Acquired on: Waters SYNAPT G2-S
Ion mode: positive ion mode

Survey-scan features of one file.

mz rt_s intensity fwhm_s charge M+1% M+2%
447.102 599 5.4e2 20 - - -
327.102 599 4.6e2 15 - - -
139.098 599 4.5e2 87 - - -
232.171 599 4.0e2 23 - - -
152.082 599 2.7e2 67 - - -
175.124 599 2.5e2 72 - - -
178.160 599 2.1e2 28 - - -
286.952 599 2.0e2 28 - - -
165.137 599 1.7e2 35 - - -
174.128 602 1.1e3 242 - - -
207.111 602 7.5e2 131 - - -
231.120 602 6.6e2 64 - - -
379.115 602 6.5e2 20 - - -
317.136 602 5.3e2 81 - - -
771.609 602 3.7e2 52 - - -
329.194 602 3.2e2 131 - - -
214.112 602 3.0e2 36 - - -
244.123 602 2.8e2 28 - - -
190.098 602 2.7e2 92 - - -
295.152 602 2.7e2 90 - - -
145.106 602 2.6e2 64 - - -
259.156 602 2.3e2 51 - - -
188.119 602 2.2e2 33 - - -
217.082 602 2.1e2 41 - - -
246.105 602 1.8e2 28 - - -
215.089 607 8.5e2 239 - - -
163.098 607 6.0e2 136 - - -
702.861 607 5.2e2 132 - - -
201.111 607 4.8e2 67 - - -
136.022 607 4.3e2 56 - - -
287.144 607 3.5e2 31 - - -
299.112 607 3.4e2 31 - - -
166.134 607 2.9e2 36 - - -
259.093 607 2.8e2 99 - - -
282.281 607 2.6e2 51 - - -
135.092 607 2.5e2 79 - - -
177.102 607 2.3e2 56 - - -
158.031 607 2.2e2 75 - - -
158.155 607 2.1e2 33 - - -
179.129 607 1.8e2 36 - - -
431.918 607 1.5e2 28 - - -
363.250 610 1.2e3 12 - - -
218.109 610 9.5e2 44 - - -
610.184 610 4.3e2 92 - - -
514.874 610 3.4e2 87 - - -
200.237 610 2.8e2 64 - - -
271.115 610 2.7e2 115 - - -
329.228 610 2.7e2 28 - - -
410.859 610 2.5e2 80 - - -
156.987 610 1.7e2 39 - - -
383.312 615 1.4e3 16 - - -
284.294 615 8.2e2 20 - - -
456.840 615 3.9e2 131 - - -
277.105 615 3.6e2 67 - - -
175.085 615 3.2e2 83 - - -
122.925 615 2.8e2 64 - - -
189.053 615 2.8e2 31 - - -
172.112 615 2.7e2 51 - - -
126.104 615 1.4e2 28 - - -
178.134 618 4.0e2 39 - - -
308.208 618 2.9e2 88 - - -
650.848 618 2.7e2 36 - - -
556.854 618 2.6e2 28 - - -
252.196 618 2.5e2 60 - - -
235.131 618 2.4e2 23 - - -
473.344 618 2.2e2 59 - - -
191.129 623 5.5e2 47 - - -
279.157 623 2.6e2 67 - - -
156.082 623 2.3e2 31 - - -
120.081 623 2.2e2 75 - - -
272.154 623 1.7e2 32 - - -
111.092 626 7.0e2 167 - - -
216.127 626 5.7e2 88 - - -
193.133 626 4.5e2 150 - - -
770.848 626 3.4e2 103 - - -
199.097 626 3.1e2 35 - - -
126.078 626 2.6e2 103 - - -
166.121 626 2.3e2 79 - - -
438.857 626 2.3e2 39 - - -
329.190 626 2.1e2 32 - - -
660.800 626 1.9e2 23 - - -
201.074 630 1.4e3 267 - - -
446.887 630 7.1e2 92 - - -
174.938 630 5.6e2 122 - - -
624.847 630 5.0e2 28 - - -
291.156 630 4.2e2 127 - - -
838.836 630 4.1e2 80 - - -
289.177 630 1.8e2 36 - - -
139.099 634 4.9e2 36 - - -
163.123 634 3.4e2 75 - - -
284.331 634 2.0e2 28 - - -
123.941 634 1.8e2 52 - - -
430.913 638 1.9e3 119 - - -
429.240 638 1.5e3 16 - - -
171.150 638 1.5e3 194 - - -
271.188 638 1.1e3 143 - - -
294.940 638 7.1e2 44 - - -
317.120 638 6.2e2 191 - - -
634.877 638 5.5e2 44 - - -
375.217 638 3.3e2 23 - - -
